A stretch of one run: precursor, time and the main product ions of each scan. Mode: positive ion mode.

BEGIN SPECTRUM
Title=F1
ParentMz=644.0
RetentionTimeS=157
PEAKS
644.0  100
641.0  20
602.0  12
475.0  7
463.4  6
258.0  6
445.1  6
385.5  6
371.2  5
276.5  5
543.3  5
609.2  5
268.9  5
318.0  5
END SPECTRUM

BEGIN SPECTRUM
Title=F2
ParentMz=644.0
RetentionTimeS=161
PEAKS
644.0  100
642.0  14
281.0  10
641.5  9
598.8  8
642.0  8
641.0  7
644.1  7
546.8  7
591.5  7
345.0  7
327.2  6
480.7  6
533.5  6
END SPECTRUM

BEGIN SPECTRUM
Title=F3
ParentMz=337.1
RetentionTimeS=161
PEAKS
337.1  100
331.2  7
337.1  6
283.0  5
139.1  5
302.0  5
297.1  5
301.4  5
307.4  5
313.2  5
291.1  4
297.5  4
83.1  4
309.9  4
END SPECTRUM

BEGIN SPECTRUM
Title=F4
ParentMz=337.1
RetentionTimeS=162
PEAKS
337.1  100
337.1  15
285.0  6
81.8  6
337.2  6
273.5  5
331.2  5
275.5  5
297.7  5
243.9  4
289.0  4
294.9  4
334.7  4
137.0  4
END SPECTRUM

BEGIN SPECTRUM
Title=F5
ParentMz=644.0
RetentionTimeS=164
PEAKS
644.0  100
641.0  12
641.5  9
602.0  8
642.0  6
530.3  6
472.4  5
643.9  5
538.2  5
555.7  5
460.1  4
611.2  4
603.1  4
641.2  4
END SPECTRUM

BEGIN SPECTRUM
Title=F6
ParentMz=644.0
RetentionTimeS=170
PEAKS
644.0  100
641.5  18
602.0  16
641.0  11
437.3  9
192.2  8
580.6  8
367.6  7
87.1  7
528.6  7
580.1  7
643.8  7
338.5  6
384.9  6
END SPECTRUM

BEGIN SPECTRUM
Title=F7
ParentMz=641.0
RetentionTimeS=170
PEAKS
641.0  100
602.0  64
548.9  28
473.0  27
357.0  26
493.8  24
212.9  23
163.0  21
431.6  21
445.2  21
562.0  21
588.6  21
638.0  21
309.8  20
END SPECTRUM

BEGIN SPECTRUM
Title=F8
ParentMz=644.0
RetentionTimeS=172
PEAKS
644.0  100
641.0  25
476.1  5
602.0  5
329.2  5
602.0  4
587.0  4
481.1  4
622.0  4
255.9  4
441.4  4
130.1  4
339.2  4
519.1  4
END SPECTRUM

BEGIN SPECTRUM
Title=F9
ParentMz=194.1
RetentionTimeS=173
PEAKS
194.1  100
177.0  14
85.0  13
192.4  10
156.5  8
189.1  8
151.0  8
183.0  7
191.0  6
135.0  6
171.0  5
END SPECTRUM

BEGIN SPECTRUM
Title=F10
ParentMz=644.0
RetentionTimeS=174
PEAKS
644.0  100
602.0  13
641.0  10
355.2  6
622.0  6
339.2  5
487.1  5
465.2  4
643.9  4
546.7  4
335.1  4
387.0  4
641.5  4
123.0  4
END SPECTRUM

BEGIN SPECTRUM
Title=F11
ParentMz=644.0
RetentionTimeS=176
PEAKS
644.0  100
641.0  33
602.0  14
643.8  7
643.9  6
319.9  5
562.0  5
264.7  5
415.0  5
382.5  5
542.0  5
317.0  4
392.8  4
507.7  4
END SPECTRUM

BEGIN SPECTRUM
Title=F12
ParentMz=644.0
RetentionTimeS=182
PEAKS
644.0  100
602.0  19
641.0  16
456.0  12
406.3  11
622.0  11
337.2  11
641.5  11
549.9  10
641.4  9
258.9  8
438.7  8
108.1  8
366.3  7
END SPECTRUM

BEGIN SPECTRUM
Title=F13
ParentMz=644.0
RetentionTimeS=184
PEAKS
644.0  100
602.0  21
644.0  9
641.0  7
497.2  7
567.0  7
434.0  6
240.0  6
512.6  6
99.0  6
391.9  6
524.0  6
602.9  6
401.3  6
END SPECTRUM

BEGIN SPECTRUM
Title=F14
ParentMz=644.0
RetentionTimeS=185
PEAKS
644.0  100
641.0  17
641.5  8
643.9  5
505.7  5
608.1  5
571.0  5
636.3  4
497.9  4
625.8  4
622.1  4
404.1  4
617.1  4
100.9  4
END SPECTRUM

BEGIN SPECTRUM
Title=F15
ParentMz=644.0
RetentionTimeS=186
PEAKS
644.0  100
641.0  15
602.0  8
413.0  6
582.0  6
641.5  6
370.0  5
564.2  5
627.5  5
215.6  5
351.6  5
570.9  4
643.8  4
546.8  4
END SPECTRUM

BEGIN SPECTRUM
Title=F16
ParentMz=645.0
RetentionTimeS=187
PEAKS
645.0  100
531.5  40
593.4  35
515.5  31
503.9  30
435.9  29
275.3  27
337.2  27
438.0  27
539.2  25
576.1  24
389.0  23
469.9  23
486.5  23
END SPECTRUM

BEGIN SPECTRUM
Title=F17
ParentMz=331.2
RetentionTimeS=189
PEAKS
331.2  100
310.0  11
292.9  11
329.2  10
313.1  9
245.1  9
149.1  8
265.0  8
150.0  8
279.9  8
310.5  7
93.1  7
184.0  7
253.2  7
END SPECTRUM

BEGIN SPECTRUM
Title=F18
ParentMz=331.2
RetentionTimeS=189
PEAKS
331.2  100
149.1  23
239.0  12
309.1  11
302.9  10
329.2  10
149.1  9
309.0  9
147.1  8
276.9  8
246.2  8
305.2  8
216.1  7
251.6  7
END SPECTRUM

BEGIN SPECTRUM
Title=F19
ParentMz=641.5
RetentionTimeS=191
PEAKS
493.5  100
352.0  97
532.8  92
496.8  89
488.3  87
638.0  87
288.5  82
324.1  82
410.9  82
586.0  82
582.0  76
288.9  74
293.0  74
424.2  74
END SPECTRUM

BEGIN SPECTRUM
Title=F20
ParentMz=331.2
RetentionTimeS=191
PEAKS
331.2  100
149.1  24
329.2  23
277.7  15
309.1  13
331.0  13
83.0  11
322.9  11
265.0  10
149.5  10
225.0  9
329.2  9
252.2  9
292.9  9
END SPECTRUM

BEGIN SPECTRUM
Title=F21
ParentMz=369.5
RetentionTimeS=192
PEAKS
348.5  100
317.5  36
247.9  29
337.5  27
357.5  24
311.9  18
298.5  17
328.5  17
357.2  14
299.5  13
349.0  13
327.9  12
246.9  11
360.0  11
END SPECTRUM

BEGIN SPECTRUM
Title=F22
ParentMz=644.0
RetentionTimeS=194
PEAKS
644.0  100
602.0  16
564.6  10
641.5  9
293.9  7
198.1  7
300.1  7
412.0  7
643.9  7
208.0  6
241.0  6
582.0  6
86.1  6
332.3  6
END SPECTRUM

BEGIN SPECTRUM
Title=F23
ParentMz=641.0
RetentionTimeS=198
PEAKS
641.0  100
622.0  44
622.9  44
602.0  36
294.9  34
586.9  32
569.0  30
624.9  30
153.0  29
491.8  27
478.0  26
85.1  25
276.0  25
316.9  23
END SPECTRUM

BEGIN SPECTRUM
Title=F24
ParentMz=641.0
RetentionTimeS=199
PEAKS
602.0  100
641.0  96
317.5  60
428.7  57
547.9  52
143.0  47
564.6  44
533.3  43
526.2  41
537.0  41
244.9  39
472.8  39
492.1  39
582.4  39
END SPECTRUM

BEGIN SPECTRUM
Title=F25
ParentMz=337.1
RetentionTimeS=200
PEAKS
337.1  100
295.2  14
337.2  13
266.1  10
296.9  10
331.2  10
255.1  9
282.1  9
261.0  9
244.5  8
256.0  7
202.9  7
260.9  7
318.5  7
END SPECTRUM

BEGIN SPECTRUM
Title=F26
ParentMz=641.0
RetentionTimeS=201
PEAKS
641.0  100
469.0  22
482.0  22
162.9  19
352.0  19
228.9  19
641.1  19
140.1  18
301.0  18
389.0  18
577.9  18
328.5  17
518.0  17
602.0  17
END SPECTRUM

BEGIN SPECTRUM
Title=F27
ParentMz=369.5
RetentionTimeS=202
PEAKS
348.5  100
357.5  60
338.5  35
328.5  30
347.5  26
349.0  17
276.5  14
337.5  14
307.5  14
369.3  12
317.5  11
343.3  11
247.9  9
339.5  9
END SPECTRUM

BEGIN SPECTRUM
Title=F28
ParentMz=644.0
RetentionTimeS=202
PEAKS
644.0  100
641.5  15
641.0  14
643.9  8
212.0  7
260.9  7
437.4  7
641.0  7
545.1  6
545.4  6
281.8  6
507.1  6
562.0  6
437.3  6
END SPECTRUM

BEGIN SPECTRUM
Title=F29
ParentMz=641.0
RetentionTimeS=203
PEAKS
641.0  100
602.0  55
522.3  31
542.8  30
605.5  26
80.9  26
191.0  26
581.9  26
595.9  26
602.8  26
522.9  24
599.6  23
562.4  22
240.9  22
END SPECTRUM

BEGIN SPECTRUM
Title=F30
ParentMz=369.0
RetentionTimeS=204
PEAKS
348.5  100
347.5  54
338.5  45
357.5  32
337.5  31
297.5  26
339.2  18
306.5  14
328.5  13
369.2  13
218.9  13
247.9  12
85.0  12
319.1  11
END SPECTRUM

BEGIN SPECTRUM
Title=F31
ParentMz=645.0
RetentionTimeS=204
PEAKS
645.0  100
474.0  94
641.5  76
260.5  74
509.0  74
578.8  65
499.8  59
630.9  59
562.6  57
314.6  56
319.2  56
209.0  54
134.9  52
136.9  52
END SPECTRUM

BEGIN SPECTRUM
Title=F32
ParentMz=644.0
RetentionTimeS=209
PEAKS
644.0  100
199.0  9
641.5  8
641.0  8
441.7  7
602.1  7
473.8  6
641.0  6
502.5  6
346.9  6
80.9  5
244.4  5
324.9  5
552.7  5
END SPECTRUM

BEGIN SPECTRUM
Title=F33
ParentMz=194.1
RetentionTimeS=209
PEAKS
194.1  100
173.5  15
194.1  13
170.0  9
84.1  8
194.3  8
83.0  8
143.0  8
167.0  7
154.0  7
174.9  7
85.0  6
136.0  6
177.0  6
END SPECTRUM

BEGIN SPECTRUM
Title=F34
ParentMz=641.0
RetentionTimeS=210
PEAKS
641.0  100
602.0  52
394.0  30
468.6  30
572.8  30
530.2  29
416.5  28
553.5  28
558.5  28
641.4  28
595.0  27
240.9  26
512.5  26
349.9  25
END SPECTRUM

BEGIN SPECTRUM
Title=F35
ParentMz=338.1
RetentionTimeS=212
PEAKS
338.1  100
331.2  34
313.2  32
240.1  25
242.0  23
293.1  23
177.2  22
335.6  22
258.9  18
193.1  17
311.0  16
314.9  16
275.9  14
316.0  14
END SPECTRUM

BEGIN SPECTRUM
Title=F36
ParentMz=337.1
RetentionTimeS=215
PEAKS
337.1  100
337.1  15
147.2  13
331.2  13
304.4  10
333.9  10
308.9  9
259.9  9
209.1  8
335.2  8
131.1  7
265.0  7
288.9  7
292.0  7
END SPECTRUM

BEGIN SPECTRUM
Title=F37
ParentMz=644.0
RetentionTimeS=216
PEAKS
644.0  100
641.0  12
602.0  10
641.3  8
566.4  6
158.0  6
608.3  6
198.0  5
249.1  5
517.6  5
640.0  5
568.3  5
563.3  5
308.8  5
END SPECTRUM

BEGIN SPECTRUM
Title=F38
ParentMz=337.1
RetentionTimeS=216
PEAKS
337.1  100
272.7  12
335.2  12
119.1  11
271.0  11
321.3  10
310.5  9
231.6  9
180.0  8
185.1  8
215.9  8
276.9  8
181.0  7
232.0  7
END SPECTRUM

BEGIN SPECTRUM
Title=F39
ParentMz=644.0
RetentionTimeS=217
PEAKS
644.0  100
641.0  24
641.5  7
558.9  5
602.0  5
643.9  5
449.2  4
483.3  4
332.9  4
213.9  4
312.1  4
456.8  4
524.9  4
642.0  4
END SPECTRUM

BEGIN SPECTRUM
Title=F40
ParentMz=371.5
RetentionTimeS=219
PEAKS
348.5  100
357.5  42
338.5  27
307.5  20
264.5  11
360.0  10
287.4  10
317.5  10
358.0  10
327.5  10
349.0  10
189.9  9
303.0  9
338.6  9
END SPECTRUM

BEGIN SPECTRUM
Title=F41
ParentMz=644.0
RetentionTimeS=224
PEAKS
644.0  100
641.0  13
643.9  8
545.9  5
641.5  5
556.6  5
473.1  5
219.0  4
414.0  4
511.2  4
210.9  4
309.0  4
163.9  4
474.3  4
END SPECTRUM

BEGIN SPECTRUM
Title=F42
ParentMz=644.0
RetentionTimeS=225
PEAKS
644.0  100
641.0  16
602.0  7
532.8  6
586.0  6
250.0  6
427.7  5
607.1  5
476.2  5
528.6  5
511.0  5
641.5  5
474.9  5
566.1  4
END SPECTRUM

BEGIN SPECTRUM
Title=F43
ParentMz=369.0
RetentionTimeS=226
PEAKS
348.5  100
357.5  59
347.5  51
338.5  20
339.5  19
307.5  18
297.5  17
296.5  15
317.5  14
337.5  14
328.5  13
348.0  12
252.9  11
346.5  11
END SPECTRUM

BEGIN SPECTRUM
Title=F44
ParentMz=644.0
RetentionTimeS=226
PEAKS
644.0  100
562.0  16
641.0  14
603.0  12
309.5  11
366.9  10
515.8  9
532.8  9
282.2  8
387.1  8
535.9  8
298.5  8
412.5  7
133.0  7
END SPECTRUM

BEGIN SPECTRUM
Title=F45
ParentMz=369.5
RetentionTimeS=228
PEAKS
348.5  100
357.5  39
338.5  26
297.5  19
339.5  18
288.5  18
339.2  15
369.4  15
307.5  14
336.5  13
249.9  12
329.0  12
328.5  12
354.0  12
END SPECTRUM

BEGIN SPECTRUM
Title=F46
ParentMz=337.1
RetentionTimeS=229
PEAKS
337.1  100
337.2  12
293.4  8
135.0  8
161.0  8
163.1  8
116.0  7
281.4  7
189.0  6
254.0  6
312.9  6
330.8  6
331.2  5
337.4  5
END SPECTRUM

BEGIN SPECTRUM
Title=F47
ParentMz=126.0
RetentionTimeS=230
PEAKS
85.0  100
103.0  15
113.0  9
86.0  8
126.0  6
END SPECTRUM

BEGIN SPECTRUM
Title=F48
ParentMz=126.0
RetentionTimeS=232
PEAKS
85.0  100
103.0  13
121.0  6
126.0  6
126.1  6
84.0  4
END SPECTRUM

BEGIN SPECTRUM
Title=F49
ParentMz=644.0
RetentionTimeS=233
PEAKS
644.0  100
641.0  29
512.9  11
210.9  11
571.3  9
86.1  9
375.9  9
476.0  9
561.7  9
190.7  8
584.0  8
597.6  8
538.0  8
544.1  8
END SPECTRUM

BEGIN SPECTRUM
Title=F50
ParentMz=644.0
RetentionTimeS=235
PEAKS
644.0  100
641.0  11
643.9  8
641.5  7
582.0  7
339.1  6
124.1  6
210.0  6
528.5  6
574.6  6
439.9  6
160.9  5
563.9  5
628.6  5
END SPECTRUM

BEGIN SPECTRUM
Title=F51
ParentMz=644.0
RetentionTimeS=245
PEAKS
644.0  100
602.0  19
642.0  12
317.5  10
335.0  10
490.3  10
641.0  10
576.4  10
643.9  10
641.5  9
451.0  9
458.2  9
491.0  9
146.6  9
END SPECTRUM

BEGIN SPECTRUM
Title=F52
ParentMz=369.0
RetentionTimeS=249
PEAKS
348.5  100
338.5  43
337.5  38
357.5  33
360.0  22
338.5  18
328.5  17
329.5  16
347.5  15
369.4  14
243.9  13
306.9  13
256.1  12
294.1  12
END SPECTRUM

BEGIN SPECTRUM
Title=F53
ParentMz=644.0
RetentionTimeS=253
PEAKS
644.0  100
439.3  17
641.0  13
567.3  12
188.1  11
643.8  11
117.1  10
123.0  9
212.6  9
270.7  9
602.0  9
281.0  8
89.1  8
108.2  8
END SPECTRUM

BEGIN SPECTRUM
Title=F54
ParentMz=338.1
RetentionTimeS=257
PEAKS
338.1  100
331.2  84
315.5  42
303.5  41
93.0  40
305.0  35
322.9  35
166.0  33
285.4  33
128.1  32
218.9  32
292.2  32
286.1  29
308.9  29
END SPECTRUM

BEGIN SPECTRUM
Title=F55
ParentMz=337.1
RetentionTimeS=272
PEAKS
337.1  100
311.2  13
337.0  11
99.0  10
297.1  10
103.0  10
215.5  9
230.9  9
333.0  9
239.1  8
217.1  8
99.0  8
192.0  8
202.1  7
END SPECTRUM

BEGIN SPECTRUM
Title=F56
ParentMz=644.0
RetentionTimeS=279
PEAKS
644.0  100
602.0  13
641.0  12
640.9  12
109.0  10
395.8  10
429.2  10
139.0  9
405.1  9
437.0  9
159.0  9
389.9  8
136.9  8
100.0  8
END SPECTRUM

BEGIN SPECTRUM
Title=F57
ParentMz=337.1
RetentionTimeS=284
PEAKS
337.1  100
331.2  13
292.1  13
144.0  11
295.0  10
193.9  10
229.0  9
247.2  9
277.0  8
311.0  8
81.1  8
201.0  7
320.9  7
274.0  7
END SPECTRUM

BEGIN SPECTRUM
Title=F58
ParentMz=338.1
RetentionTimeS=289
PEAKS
338.1  100
242.0  56
331.2  56
149.1  49
184.3  41
169.0  40
338.5  40
319.1  37
333.9  37
134.9  35
189.1  35
266.9  35
276.5  35
311.1  34
END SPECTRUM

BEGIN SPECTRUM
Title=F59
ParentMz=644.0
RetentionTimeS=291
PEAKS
644.0  100
622.0  20
602.0  13
517.4  10
440.7  10
168.1  10
445.1  9
240.1  8
592.6  8
197.0  8
510.2  7
435.0  7
518.7  7
269.0  7
END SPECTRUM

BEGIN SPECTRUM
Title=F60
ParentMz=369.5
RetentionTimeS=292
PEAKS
348.5  100
247.9  33
357.5  30
338.5  30
337.5  29
297.5  21
347.5  19
276.5  17
307.5  16
348.0  15
288.5  13
318.5  13
308.5  13
298.5  12
END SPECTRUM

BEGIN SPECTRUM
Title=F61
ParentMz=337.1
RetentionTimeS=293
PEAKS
337.1  100
330.3  10
220.9  10
275.5  10
293.0  9
227.0  9
266.9  9
292.6  9
198.7  8
214.1  8
324.1  8
333.1  8
158.9  8
210.8  8
END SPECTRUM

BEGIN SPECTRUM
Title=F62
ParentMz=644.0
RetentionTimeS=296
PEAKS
644.0  100
622.0  13
225.0  12
492.5  11
516.1  10
622.1  10
339.2  10
332.1  9
489.0  9
524.4  9
333.1  9
196.1  8
643.9  8
244.9  8
END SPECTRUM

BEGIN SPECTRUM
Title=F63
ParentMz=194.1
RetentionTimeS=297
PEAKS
194.1  100
135.0  20
180.6  11
131.0  11
159.0  10
151.0  10
137.0  9
170.1  9
181.6  9
191.1  8
137.0  8
170.9  8
189.0  8
190.0  6
END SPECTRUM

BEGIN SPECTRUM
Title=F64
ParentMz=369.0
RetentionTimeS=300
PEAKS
348.5  100
338.5  52
357.5  40
327.5  25
347.5  20
288.5  19
247.9  14
246.9  14
369.3  13
342.5  12
189.5  12
360.0  12
277.7  12
367.3  11
END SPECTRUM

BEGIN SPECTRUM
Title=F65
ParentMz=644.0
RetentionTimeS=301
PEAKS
644.0  100
317.1  15
571.9  10
641.0  9
362.6  9
387.8  8
118.0  7
576.1  7
246.9  7
375.2  7
220.9  7
618.0  7
623.8  7
315.9  7
END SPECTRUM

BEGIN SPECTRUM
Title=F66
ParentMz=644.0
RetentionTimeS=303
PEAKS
644.0  100
173.0  12
337.2  11
525.3  9
272.9  9
622.0  8
447.0  8
315.2  8
146.1  7
424.9  7
165.0  7
503.5  7
619.0  7
227.1  7
END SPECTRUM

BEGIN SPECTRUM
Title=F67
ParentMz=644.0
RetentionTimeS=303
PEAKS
644.0  100
368.1  11
515.1  11
571.1  10
524.8  10
602.0  10
465.0  9
495.0  9
603.1  9
641.0  9
320.9  9
261.0  8
604.0  8
380.9  7
END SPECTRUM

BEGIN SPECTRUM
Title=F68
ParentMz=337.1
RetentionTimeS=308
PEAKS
337.1  100
315.2  10
337.2  10
256.1  10
337.2  9
237.0  8
116.0  8
240.1  8
221.0  7
249.1  6
331.2  6
219.0  6
313.1  6
331.5  6
END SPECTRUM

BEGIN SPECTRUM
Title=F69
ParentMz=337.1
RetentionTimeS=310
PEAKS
337.1  100
337.2  10
281.1  8
324.1  7
282.9  6
321.5  6
202.1  5
234.9  4
297.1  4
177.0  4
293.1  4
194.9  4
296.1  4
311.9  3
END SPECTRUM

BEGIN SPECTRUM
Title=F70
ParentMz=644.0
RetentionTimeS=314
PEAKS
644.0  100
376.5  11
349.1  11
512.8  10
465.3  10
116.0  9
282.9  8
287.0  8
204.9  8
357.2  8
420.0  8
562.2  7
455.5  7
602.0  7
END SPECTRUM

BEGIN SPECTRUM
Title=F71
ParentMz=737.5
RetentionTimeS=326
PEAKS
737.5  100
184.1  9
104.1  7
592.3  4
595.8  4
318.2  4
415.9  4
88.3  4
154.7  4
690.4  4
619.1  3
327.0  3
457.0  3
508.8  3
END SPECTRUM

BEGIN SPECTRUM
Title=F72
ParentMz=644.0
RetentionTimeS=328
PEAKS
644.0  100
207.0  13
544.2  10
172.9  9
382.1  9
168.1  9
641.0  9
466.9  8
481.6  8
644.1  8
629.3  8
599.8  7
317.0  7
337.1  7
END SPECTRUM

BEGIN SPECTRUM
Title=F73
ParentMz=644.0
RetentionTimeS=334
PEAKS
644.0  100
642.4  13
317.1  10
379.9  9
622.0  9
263.0  9
343.1  9
373.0  8
573.4  8
322.0  8
522.8  8
584.9  8
186.0  8
335.2  8
END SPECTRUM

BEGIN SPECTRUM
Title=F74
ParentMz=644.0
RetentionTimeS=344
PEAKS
644.0  100
317.1  15
243.0  11
145.1  10
155.0  8
360.6  8
509.8  8
601.0  7
434.9  7
188.1  7
641.5  7
547.2  7
643.9  7
412.9  6
END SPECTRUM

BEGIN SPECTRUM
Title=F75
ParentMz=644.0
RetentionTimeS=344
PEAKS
644.0  100
317.1  16
207.0  14
643.9  11
133.1  10
200.9  9
480.5  9
570.1  9
181.5  8
506.0  8
571.9  8
622.3  8
398.9  8
284.1  8
END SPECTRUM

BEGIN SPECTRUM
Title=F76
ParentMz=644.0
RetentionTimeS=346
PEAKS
644.0  100
99.0  12
306.6  8
365.2  8
513.0  8
540.0  8
281.0  8
363.3  8
86.1  7
460.2  7
119.0  7
279.2  7
288.0  7
480.0  7
END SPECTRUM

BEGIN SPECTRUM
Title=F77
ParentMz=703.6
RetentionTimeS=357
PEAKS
184.1  100
703.6  22
644.0  19
566.6  16
125.0  8
133.1  6
185.1  5
624.9  5
703.9  5
165.5  5
455.5  5
536.1  5
356.8  5
422.8  4
END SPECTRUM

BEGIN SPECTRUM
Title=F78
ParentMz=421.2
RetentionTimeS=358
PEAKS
421.2  100
147.0  12
321.1  9
221.1  6
421.2  4
421.1  3
322.2  3
258.1  3
344.9  3
367.2  3
141.1  2
364.2  2
368.7  2
385.0  2
END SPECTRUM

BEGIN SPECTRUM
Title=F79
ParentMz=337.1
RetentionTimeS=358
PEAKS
337.1  100
335.2  11
152.9  11
146.1  10
222.9  10
289.9  9
135.0  9
181.0  8
175.1  8
290.1  8
299.0  8
115.0  8
281.3  8
299.1  8
END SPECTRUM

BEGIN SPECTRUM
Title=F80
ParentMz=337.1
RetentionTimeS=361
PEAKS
337.1  100
115.9  11
230.9  11
335.1  11
216.0  10
316.1  9
337.1  9
156.1  8
236.1  8
282.1  8
209.0  8
249.0  7
306.8  7
327.2  7
END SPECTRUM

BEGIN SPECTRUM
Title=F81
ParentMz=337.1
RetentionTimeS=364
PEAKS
337.1  100
337.0  17
197.9  10
204.5  9
267.1  9
293.4  9
134.0  8
274.9  8
290.9  8
159.0  7
285.9  7
297.1  6
265.1  6
315.0  6
END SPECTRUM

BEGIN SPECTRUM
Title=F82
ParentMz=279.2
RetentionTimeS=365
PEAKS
149.0  100
150.0  17
256.6  13
279.2  12
80.9  8
163.0  8
276.4  7
191.0  7
258.2  7
264.1  7
279.2  7
279.0  7
267.6  7
242.9  5
END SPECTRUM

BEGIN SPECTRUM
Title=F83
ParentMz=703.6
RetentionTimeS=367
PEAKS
184.1  100
566.6  32
644.0  22
645.0  8
509.4  8
703.6  7
340.3  6
148.5  6
299.3  6
341.9  6
452.4  6
407.0  5
553.9  5
127.0  5
END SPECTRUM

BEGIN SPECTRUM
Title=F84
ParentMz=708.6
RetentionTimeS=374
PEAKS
566.5  100
567.6  65
184.1  59
706.6  19
705.6  17
340.3  16
708.6  15
568.6  13
280.3  12
439.0  12
569.6  11
397.8  9
500.5  9
705.4  9
END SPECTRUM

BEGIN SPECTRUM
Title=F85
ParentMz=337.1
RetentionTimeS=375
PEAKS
337.1  100
331.2  13
335.3  12
336.9  9
335.2  7
151.0  6
175.0  6
147.1  6
239.0  6
245.0  5
215.0  5
80.9  5
175.9  5
337.2  5
END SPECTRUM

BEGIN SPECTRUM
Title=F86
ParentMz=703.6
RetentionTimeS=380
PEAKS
184.1  100
703.6  20
566.5  13
644.0  11
494.8  4
199.0  4
380.1  4
559.2  3
549.7  3
630.9  3
300.1  3
523.5  3
END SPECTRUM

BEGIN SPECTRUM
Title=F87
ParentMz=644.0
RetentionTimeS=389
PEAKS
644.0  100
591.0  11
634.9  10
205.0  9
302.6  9
346.3  9
524.2  9
452.0  9
323.0  9
564.0  9
597.7  9
136.0  8
421.0  8
335.0  8
END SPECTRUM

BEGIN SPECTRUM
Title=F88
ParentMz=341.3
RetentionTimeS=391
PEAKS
341.3  100
341.2  16
301.0  11
327.2  11
279.1  9
337.5  9
307.9  9
163.1  8
284.4  8
273.4  8
281.2  8
316.0  8
341.0  7
267.1  7
END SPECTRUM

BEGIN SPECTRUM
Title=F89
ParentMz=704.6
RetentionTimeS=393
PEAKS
184.1  100
566.5  30
704.6  9
567.6  9
125.0  7
644.0  4
549.5  4
704.6  4
106.4  4
399.0  4
185.1  3
593.2  3
645.0  3
548.5  3
END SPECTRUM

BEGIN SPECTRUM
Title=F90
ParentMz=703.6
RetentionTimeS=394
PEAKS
184.1  100
703.6  29
566.5  22
185.1  8
644.0  6
567.6  5
125.0  4
480.9  3
449.3  3
END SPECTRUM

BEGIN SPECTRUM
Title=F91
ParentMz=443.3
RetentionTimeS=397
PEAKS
443.3  100
169.1  12
443.3  11
256.0  8
377.3  8
441.1  7
391.0  7
125.9  7
347.7  6
325.2  6
260.9  6
417.0  6
422.7  6
441.2  6
END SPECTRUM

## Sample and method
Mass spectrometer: impact
Run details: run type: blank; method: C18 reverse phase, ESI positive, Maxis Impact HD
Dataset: Malawi Legume Study
Accession: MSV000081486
